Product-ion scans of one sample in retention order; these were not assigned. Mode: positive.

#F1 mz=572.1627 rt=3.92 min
1) 156.020|1
2) 166.092|1
3) 188.071|1
4) 197.051|1
5) 204.042|1
6) 205.097|1
7) 243.052|5
8) 261.059|1
9) 363.112|1
10) 388.104|1
11) 391.100|1
12) 407.097|1
13) 413.124|1
14) 425.081|1
15) 480.092|1
16) 481.100|2
17) 570.402|1
18) 572.162|100

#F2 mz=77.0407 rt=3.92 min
1) 42.986|33
2) 44.995|29
3) 45.322|33
4) 45.832|33
5) 45.980|29
6) 49.053|29
7) 50.018|33
8) 51.026|100
9) 54.895|29
10) 56.954|29
11) 57.151|29
12) 59.261|33
13) 59.807|33
14) 60.510|29
15) 60.893|29
16) 62.260|29
17) 62.709|29
18) 63.052|29
19) 63.258|29
20) 63.530|29
21) 66.509|33
22) 72.452|67

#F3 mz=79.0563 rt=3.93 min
1) 40.224|9
2) 40.834|9
3) 44.930|8
4) 46.996|8
5) 47.903|8
6) 48.009|8
7) 50.015|28
8) 51.023|100
9) 52.010|8
10) 53.015|18
11) 54.901|8
12) 57.409|8
13) 58.000|8
14) 58.501|8
15) 58.913|8
16) 60.998|8
17) 65.484|9
18) 69.611|9
19) 75.425|9
20) 76.251|9
21) 77.040|97
22) 77.484|9

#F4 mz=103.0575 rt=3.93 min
1) 50.015|5
2) 51.025|32
3) 53.039|14
4) 77.041|100
5) 103.058|9

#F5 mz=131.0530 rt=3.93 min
1) 51.027|8
2) 53.039|14
3) 77.041|100
4) 102.046|5
5) 103.057|53
6) 105.054|5

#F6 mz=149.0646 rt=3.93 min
1) 41.043|3
2) 43.018|12
3) 50.005|3
4) 51.022|6
5) 53.038|9
6) 62.016|3
7) 65.039|39
8) 71.076|3
9) 77.038|100
10) 79.055|49
11) 80.045|3
12) 81.055|3
13) 91.057|22
14) 93.072|16
15) 102.048|6
16) 103.055|89
17) 105.046|9
18) 107.049|3
19) 121.033|9
20) 131.052|3

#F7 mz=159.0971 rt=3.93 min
1) 54.987|10
2) 71.954|4
3) 77.042|5
4) 91.058|5
5) 93.062|4
6) 98.978|27
7) 103.055|7
8) 105.071|10
9) 115.057|77
10) 116.056|6
11) 117.062|98
12) 130.067|100
13) 132.085|96
14) 140.056|5
15) 142.073|26
16) 143.078|5
17) 159.096|5

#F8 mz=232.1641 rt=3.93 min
1) 85.031|100

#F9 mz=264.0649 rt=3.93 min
1) 67.981|15
2) 85.031|100
3) 98.978|8
4) 147.016|6
5) 160.048|3
6) 176.042|6
7) 186.031|4
8) 204.036|5

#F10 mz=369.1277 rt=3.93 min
1) 56.965|4
2) 67.981|10
3) 120.087|4
4) 147.016|10
5) 160.049|4
6) 174.029|3
7) 176.046|10
8) 186.027|9
9) 190.024|4
10) 204.040|100
11) 222.048|6
12) 369.127|5

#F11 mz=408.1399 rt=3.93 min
1) 156.020|4
2) 186.029|3
3) 197.045|3
4) 204.042|21
5) 243.052|100
6) 261.069|7
7) 363.115|3
8) 408.138|5

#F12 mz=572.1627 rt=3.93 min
1) 56.967|1
2) 184.016|1
3) 188.074|1
4) 197.051|2
5) 204.040|2
6) 243.056|24
7) 261.066|5
8) 390.119|1
9) 391.122|1
10) 407.079|1
11) 408.138|1
12) 451.923|1
13) 452.124|2
14) 480.107|2
15) 481.115|2
16) 572.166|100

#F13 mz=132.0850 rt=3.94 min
1) 44.051|4
2) 45.952|4
3) 53.038|4
4) 59.940|4
5) 62.020|4
6) 62.933|10
7) 77.038|10
8) 78.041|5
9) 86.103|5
10) 89.042|10
11) 90.047|15
12) 91.054|5
13) 93.061|10
14) 98.071|5
15) 102.046|5
16) 103.061|10
17) 105.079|15
18) 106.066|5
19) 115.059|20
20) 117.059|100
21) 130.069|10
22) 132.083|15

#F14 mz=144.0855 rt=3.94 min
1) 43.019|6
2) 53.039|12
3) 55.019|6
4) 56.052|12
5) 57.035|12
6) 58.063|6
7) 58.979|12
8) 65.042|6
9) 75.947|19
10) 77.040|19
11) 84.083|25
12) 89.042|31
13) 90.049|12
14) 91.058|25
15) 103.057|31
16) 115.054|96
17) 116.053|25
18) 117.074|59
19) 127.056|31
20) 128.054|19
21) 142.069|25
22) 144.088|100

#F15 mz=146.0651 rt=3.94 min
1) 58.997|3
2) 65.042|5
3) 90.051|3
4) 91.057|100
5) 117.060|27
6) 118.068|71
7) 144.078|3

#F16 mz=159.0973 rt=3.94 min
1) 54.987|3
2) 89.039|3
3) 90.049|3
4) 91.057|7
5) 98.978|11
6) 105.072|10
7) 115.056|57
8) 116.053|7
9) 117.060|100
10) 130.067|65
11) 131.078|6
12) 132.085|61
13) 140.055|10
14) 142.068|27
15) 143.073|8

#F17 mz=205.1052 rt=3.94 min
1) 91.057|4
2) 115.059|6
3) 117.071|4
4) 118.069|100
5) 130.067|5
6) 132.085|15
7) 142.071|8
8) 143.078|14
9) 144.087|20
10) 146.065|78
11) 159.096|5
12) 170.064|7
13) 188.076|3

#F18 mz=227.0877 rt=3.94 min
1) 91.057|6
2) 115.059|10
3) 117.062|3
4) 118.069|100
5) 130.072|4
6) 132.085|15
7) 142.069|7
8) 143.076|14
9) 144.085|17
10) 146.065|70
11) 159.098|6
12) 170.066|7

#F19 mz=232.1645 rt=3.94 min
1) 60.083|5
2) 85.034|100

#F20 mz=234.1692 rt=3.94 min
1) 60.083|5
2) 85.030|100
3) 86.034|8
4) 87.035|12

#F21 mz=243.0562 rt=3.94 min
1) 56.964|22
2) 60.079|22
3) 67.980|11
4) 79.988|11
5) 82.001|22
6) 85.029|54
7) 86.035|22
8) 87.038|33
9) 89.046|11
10) 98.979|33
11) 99.983|11
12) 100.113|11
13) 100.980|33
14) 102.972|11
15) 104.029|11
16) 107.084|11
17) 156.014|100
18) 170.029|22
19) 174.027|22
20) 184.013|22
21) 197.047|33
22) 229.034|33

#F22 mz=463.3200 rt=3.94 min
1) 85.030|6
2) 173.085|5
3) 232.163|100

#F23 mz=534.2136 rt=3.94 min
1) 120.083|3
2) 166.088|5
3) 204.042|14
4) 232.165|46
5) 351.116|6
6) 369.125|100

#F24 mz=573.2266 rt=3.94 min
1) 188.072|3
2) 205.103|5
3) 243.052|13
4) 369.125|12
5) 391.114|4
6) 408.138|100

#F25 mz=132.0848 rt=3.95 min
1) 40.006|14
2) 41.046|16
3) 42.032|14
4) 44.052|16
5) 44.928|14
6) 50.081|14
7) 53.041|14
8) 54.075|14
9) 56.921|14
10) 62.929|48
11) 77.043|32
12) 78.043|48
13) 90.047|32
14) 93.059|32
15) 103.052|16
16) 105.072|63
17) 105.878|16
18) 106.067|16
19) 115.062|32
20) 117.062|100
21) 130.074|32
22) 132.088|16

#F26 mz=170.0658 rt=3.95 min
1) 41.049|5
2) 42.036|5
3) 43.017|5
4) 44.015|4
5) 56.966|24
6) 62.926|5
7) 68.053|5
8) 68.937|5
9) 83.062|10
10) 92.053|5
11) 93.066|5
12) 95.063|5
13) 96.066|5
14) 100.067|5
15) 115.057|100
16) 116.051|5
17) 117.057|5
18) 124.092|5
19) 142.071|33
20) 143.071|10
21) 146.101|5
22) 170.065|47

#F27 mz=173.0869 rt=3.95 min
1) 43.059|20
2) 44.025|17
3) 45.936|17
4) 47.008|17
5) 53.921|17
6) 59.051|20
7) 62.064|17
8) 70.958|20
9) 82.977|20
10) 85.031|100
11) 89.039|20
12) 90.901|20
13) 112.927|20
14) 115.057|20
15) 117.068|20
16) 118.074|20
17) 130.939|20
18) 145.082|20
19) 146.048|20
20) 146.188|20
21) 155.063|20
22) 170.073|20

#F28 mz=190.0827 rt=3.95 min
1) 56.965|25
2) 83.060|50
3) 84.043|50
4) 89.953|25
5) 92.060|50
6) 106.966|25
7) 115.059|25
8) 116.068|25
9) 117.060|50
10) 118.066|100
11) 119.073|50
12) 120.075|100
13) 129.952|25
14) 132.994|25
15) 142.074|25
16) 143.073|25
17) 144.087|25
18) 145.082|50
19) 146.036|25
20) 147.122|25
21) 148.066|25
22) 172.063|25

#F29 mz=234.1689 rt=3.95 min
1) 60.083|11
2) 85.030|100
3) 86.034|47
4) 87.035|58

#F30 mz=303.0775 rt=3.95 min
1) 56.967|7
2) 67.984|5
3) 81.999|7
4) 85.029|11
5) 86.032|9
6) 87.038|7
7) 98.980|16
8) 147.016|5
9) 156.016|59
10) 170.034|9
11) 171.003|7
12) 174.032|9
13) 184.012|15
14) 186.033|13
15) 195.028|9
16) 197.046|26
17) 199.060|13
18) 200.013|7
19) 204.040|13
20) 225.042|9
21) 229.036|10
22) 243.052|100

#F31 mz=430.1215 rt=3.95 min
1) 73.047|3
2) 98.979|3
3) 127.135|3
4) 132.082|3
5) 147.989|3
6) 156.014|9
7) 166.095|3
8) 172.014|3
9) 174.001|3
10) 176.057|3
11) 184.007|3
12) 186.035|3
13) 188.036|3
14) 204.042|25
15) 205.047|12
16) 243.058|18
17) 264.058|6
18) 265.028|9
19) 300.048|6
20) 339.060|6
21) 370.127|15
22) 430.117|100

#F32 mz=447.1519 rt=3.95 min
1) 243.054|100
2) 261.068|6
3) 287.049|4
4) 316.072|6
5) 346.047|5
6) 386.121|5
7) 387.110|4
8) 402.132|15
9) 430.114|16
10) 447.150|14

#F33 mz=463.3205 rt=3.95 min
1) 85.030|6
2) 173.086|6
3) 232.162|100

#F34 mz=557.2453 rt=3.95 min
1) 173.088|4
2) 232.162|100
3) 375.132|4
4) 392.162|20
5) 497.105|4

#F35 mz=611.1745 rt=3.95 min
1) 73.036|1
2) 120.840|1
3) 151.119|1
4) 221.090|2
5) 222.094|1
6) 238.729|1
7) 272.256|1
8) 281.066|2
9) 299.019|1
10) 311.934|1
11) 313.268|1
12) 335.256|1
13) 355.082|4
14) 356.089|4
15) 372.334|1
16) 373.099|1
17) 373.294|1
18) 375.132|2
19) 392.181|2
20) 446.092|2
21) 529.124|2
22) 611.175|100

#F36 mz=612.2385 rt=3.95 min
1) 188.080|4
2) 205.109|4
3) 227.077|4
4) 243.058|6
5) 316.080|6
6) 355.080|6
7) 356.087|4
8) 357.085|6
9) 391.105|4
10) 408.135|23
11) 417.058|4
12) 430.117|16
13) 447.153|100
14) 492.136|4

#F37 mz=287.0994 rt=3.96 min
1) 56.967|13
2) 67.984|39
3) 72.962|13
4) 77.897|13
5) 82.999|51
6) 98.977|26
7) 111.013|26
8) 132.087|26
9) 144.930|26
10) 154.937|39
11) 160.049|26
12) 172.955|39
13) 175.029|26
14) 176.044|39
15) 177.047|26
16) 186.035|26
17) 196.948|26
18) 198.967|51
19) 204.038|39
20) 205.045|39
21) 214.973|64
22) 226.085|100

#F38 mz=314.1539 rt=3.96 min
1) 71.070|15
2) 111.007|31
3) 112.933|15
4) 123.008|15
5) 130.072|31
6) 135.003|15
7) 139.039|15
8) 143.022|46
9) 147.015|15
10) 167.028|100
11) 167.206|15
12) 171.062|15
13) 181.844|15
14) 185.034|15
15) 213.073|31
16) 214.958|15
17) 226.081|15
18) 240.042|15
19) 242.739|15
20) 252.138|15
21) 255.074|15
22) 314.154|31

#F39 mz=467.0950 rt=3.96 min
1) 54.005|3
2) 64.027|3
3) 179.059|3
4) 181.948|3
5) 188.084|3
6) 214.129|3
7) 217.028|7
8) 232.175|3
9) 243.045|7
10) 244.056|7
11) 248.908|3
12) 255.881|3
13) 258.737|3
14) 267.224|3
15) 296.020|3
16) 302.013|7
17) 320.030|23
18) 375.026|10
19) 376.042|29
20) 407.085|7
21) 409.138|7
22) 467.094|100

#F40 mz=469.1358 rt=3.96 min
1) 93.861|20
2) 98.135|20
3) 189.066|20
4) 206.997|20
5) 215.913|20
6) 238.805|20
7) 243.050|100
8) 244.052|100
9) 246.956|20
10) 278.016|20
11) 286.028|20
12) 287.003|20
13) 288.040|20
14) 289.031|20
15) 315.004|60
16) 364.125|40
17) 376.023|40
18) 409.140|80
19) 425.095|60
20) 451.126|80
21) 452.102|40
22) 467.100|100

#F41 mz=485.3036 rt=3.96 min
1) 107.014|4
2) 195.069|100
3) 254.148|67

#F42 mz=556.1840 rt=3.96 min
1) 53.984|10
2) 97.078|10
3) 118.133|10
4) 136.091|10
5) 149.027|10
6) 164.044|10
7) 166.095|10
8) 181.175|10
9) 181.906|10
10) 188.072|10
11) 188.848|10
12) 195.073|39
13) 197.167|10
14) 200.988|10
15) 203.905|10
16) 254.146|83
17) 277.997|10
18) 325.063|20
19) 327.383|10
20) 391.099|100
21) 498.115|20
22) 556.190|39

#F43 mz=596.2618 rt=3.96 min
1) 107.045|11
2) 110.061|11
3) 128.035|11
4) 188.067|21
5) 214.205|11
6) 219.763|11
7) 293.292|11
8) 300.089|11
9) 345.229|11
10) 357.093|11
11) 382.440|11
12) 387.116|11
13) 391.102|21
14) 392.159|32
15) 408.203|11
16) 410.173|11
17) 414.139|42
18) 418.975|11
19) 430.123|32
20) 431.179|100
21) 470.249|21
22) 536.123|53

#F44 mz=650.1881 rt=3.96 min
1) 79.977|3
2) 98.892|3
3) 114.860|3
4) 160.103|3
5) 174.134|3
6) 188.074|5
7) 194.071|3
8) 198.917|3
9) 204.860|3
10) 240.964|3
11) 255.746|3
12) 290.871|3
13) 301.867|3
14) 311.661|3
15) 313.360|3
16) 314.854|3
17) 322.867|3
18) 349.375|3
19) 419.208|5
20) 431.176|5
21) 485.102|5
22) 650.187|100

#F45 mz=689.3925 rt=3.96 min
1) 206.214|18
2) 208.837|18
3) 210.050|18
4) 216.031|18
5) 247.739|18
6) 389.694|18
7) 419.211|18
8) 420.397|18
9) 424.001|18
10) 427.521|18
11) 458.234|100
12) 485.115|18
13) 500.492|18
14) 500.872|18
15) 524.176|18
16) 546.813|18
17) 557.974|18
18) 606.694|18
19) 629.125|18
20) 649.152|18
21) 650.205|55
22) 689.388|55

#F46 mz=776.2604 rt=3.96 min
1) 93.036|9
2) 162.154|9
3) 196.835|9
4) 210.060|18
5) 223.823|9
6) 240.765|9
7) 249.066|9
8) 252.935|9
9) 298.101|9
10) 330.819|9
11) 388.051|9
12) 425.292|9
13) 432.151|9
14) 458.240|9
15) 466.502|9
16) 475.269|9
17) 482.046|9
18) 482.157|9
19) 491.565|9
20) 510.032|9
21) 516.361|9
22) 611.172|100

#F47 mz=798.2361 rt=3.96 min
1) 47.047|6
2) 57.036|6
3) 66.987|6
4) 73.958|6
5) 87.104|6
6) 145.123|6
7) 152.185|6
8) 178.112|11
9) 190.041|6
10) 207.119|6
11) 220.217|11
12) 226.100|6
13) 236.204|6
14) 244.971|6
15) 259.982|6
16) 281.881|6
17) 305.351|6
18) 328.765|6
19) 330.362|6
20) 609.644|11
21) 611.172|11
22) 798.241|100

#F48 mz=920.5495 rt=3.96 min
1) 78.961|15
2) 135.973|15
3) 174.001|15
4) 194.878|30
5) 195.049|15
6) 210.064|15
7) 227.111|15
8) 241.045|15
9) 276.815|15
10) 301.088|15
11) 328.133|15
12) 342.974|15
13) 366.357|15
14) 381.402|15
15) 405.467|15
16) 409.140|15
17) 449.274|15
18) 455.488|15
19) 458.243|30
20) 689.392|45
21) 798.241|45
22) 920.546|100

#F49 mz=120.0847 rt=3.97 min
1) 51.024|5
2) 53.039|9
3) 65.040|5
4) 77.041|100
5) 91.057|37
6) 93.073|5
7) 102.050|5
8) 103.056|76
9) 105.046|5
10) 120.084|7

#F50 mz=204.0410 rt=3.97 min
1) 53.039|14
2) 55.017|9
3) 55.983|9
4) 56.966|23
5) 65.967|14
6) 67.984|100
7) 71.953|11
8) 72.961|9
9) 77.040|16
10) 79.983|9
11) 81.035|9
12) 81.998|30
13) 84.048|21
14) 91.057|19
15) 96.046|11
16) 99.046|9
17) 102.969|63
18) 120.084|9
19) 138.058|29
20) 144.070|11
21) 144.968|25
22) 190.026|38

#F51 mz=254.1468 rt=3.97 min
1) 59.997|6
2) 67.982|10
3) 70.062|3
4) 72.965|3
5) 89.036|100
6) 96.947|3
7) 100.116|6
8) 101.064|3
9) 102.998|6
10) 105.133|3
11) 106.998|3
12) 110.983|3
13) 112.977|3
14) 113.131|3
15) 113.902|3
16) 120.082|59
17) 125.985|3
18) 149.001|6
19) 159.020|6
20) 173.055|6
21) 186.025|6
22) 204.035|6

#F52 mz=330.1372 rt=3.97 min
1) 98.976|100
2) 120.086|3
3) 127.010|3
4) 183.001|52
5) 188.062|4
6) 198.980|6
7) 211.038|3
8) 226.960|4
9) 229.048|5
10) 271.067|9

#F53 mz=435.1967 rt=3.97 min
1) 97.007|7
2) 98.979|10
3) 127.005|7
4) 130.871|7
5) 144.108|10
6) 187.014|10
7) 204.035|100
8) 222.054|7
9) 226.954|7
10) 235.178|7
11) 244.052|14
12) 270.057|7
13) 286.011|7
14) 288.059|25
15) 292.102|7
16) 304.036|14
17) 318.074|7
18) 332.027|38
19) 346.096|7
20) 375.140|14
21) 376.123|40
22) 391.118|10

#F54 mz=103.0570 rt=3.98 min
1) 42.036|3
2) 43.953|3
3) 50.018|6
4) 51.025|21
5) 53.044|6
6) 57.019|6
7) 58.980|12
8) 62.014|3
9) 63.024|6
10) 67.963|3
11) 73.000|3
12) 75.025|3
13) 77.043|100

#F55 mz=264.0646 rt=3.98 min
1) 56.966|23
2) 65.964|5
3) 67.982|100
4) 72.961|7
5) 81.997|8
6) 83.977|8
7) 98.977|38
8) 118.066|6
9) 143.076|4
10) 147.016|53
11) 148.998|4
12) 150.005|8
13) 158.036|9
14) 160.046|16
15) 160.996|5
16) 172.010|5
17) 174.030|11
18) 176.042|24
19) 186.027|41
20) 190.026|31
21) 204.037|45
22) 222.048|5

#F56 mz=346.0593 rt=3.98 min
1) 56.966|30
2) 67.981|40
3) 98.987|100
4) 118.067|20
5) 130.069|20
6) 131.072|10
7) 147.014|30
8) 160.993|20
9) 173.025|20
10) 174.038|20
11) 174.996|20
12) 176.046|30
13) 181.050|20
14) 186.025|20
15) 198.980|86
16) 204.041|30
17) 207.959|20
18) 216.990|20
19) 245.054|20
20) 253.991|30
21) 254.993|50
22) 286.054|30

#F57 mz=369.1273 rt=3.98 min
1) 56.967|4
2) 67.982|6
3) 120.084|3
4) 147.016|9
5) 160.047|7
6) 174.025|4
7) 176.046|11
8) 186.027|8
9) 198.964|5
10) 204.043|100
11) 214.964|11
12) 222.060|6
13) 236.945|8
14) 286.986|8
15) 369.124|7

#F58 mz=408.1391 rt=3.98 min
1) 156.016|4
2) 186.023|3
3) 204.041|12
4) 216.045|4
5) 243.054|100
6) 261.068|5
7) 363.125|5
8) 391.110|3

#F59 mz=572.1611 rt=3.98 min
1) 140.831|6
2) 166.093|6
3) 171.787|3
4) 172.811|3
5) 172.999|6
6) 175.152|3
7) 181.965|3
8) 207.037|3
9) 210.029|3
10) 214.025|3
11) 238.203|3
12) 242.178|3
13) 243.058|12
14) 248.817|3
15) 249.081|3
16) 253.722|3
17) 425.063|6
18) 481.092|6
19) 496.034|6
20) 505.696|6
21) 531.074|6
22) 572.165|100

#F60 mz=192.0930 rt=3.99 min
1) 45.034|12
2) 56.050|58
3) 57.034|6
4) 74.063|100
5) 84.047|8
6) 102.058|16
7) 120.067|7

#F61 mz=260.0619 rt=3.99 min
1) 98.978|100

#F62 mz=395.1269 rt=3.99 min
1) 98.980|11
2) 113.987|11
3) 118.101|5
4) 120.089|5
5) 140.146|5
6) 142.021|5
7) 158.017|50
8) 168.037|5
9) 186.012|100
10) 189.062|5
11) 199.022|5
12) 204.042|39
13) 279.076|29
14) 282.155|5
15) 289.093|11
16) 299.878|5
17) 306.074|8
18) 307.100|11
19) 308.138|5
20) 333.099|5
21) 334.079|5
22) 351.092|42

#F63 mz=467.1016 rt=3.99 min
1) 164.837|5
2) 167.928|2
3) 186.014|5
4) 204.038|2
5) 264.061|4
6) 278.014|7
7) 302.004|4
8) 305.853|4
9) 306.012|4
10) 320.035|9
11) 325.050|4
12) 344.981|4
13) 347.059|4
14) 351.108|5
15) 375.034|4
16) 376.031|11
17) 385.257|4
18) 407.099|4
19) 409.138|4
20) 426.009|4
21) 458.869|4
22) 467.097|100

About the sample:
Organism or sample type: Homo sapiens
Acquired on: ABI Sciex 6600 TripleTOF
Strain: MCF-7
Genotype: wild type
Material: breast cancer cells
Run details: chromatography: Reversed phase; ACQUITY UPLC BEH Amide (100 x 2.1mm,1.7um)
Data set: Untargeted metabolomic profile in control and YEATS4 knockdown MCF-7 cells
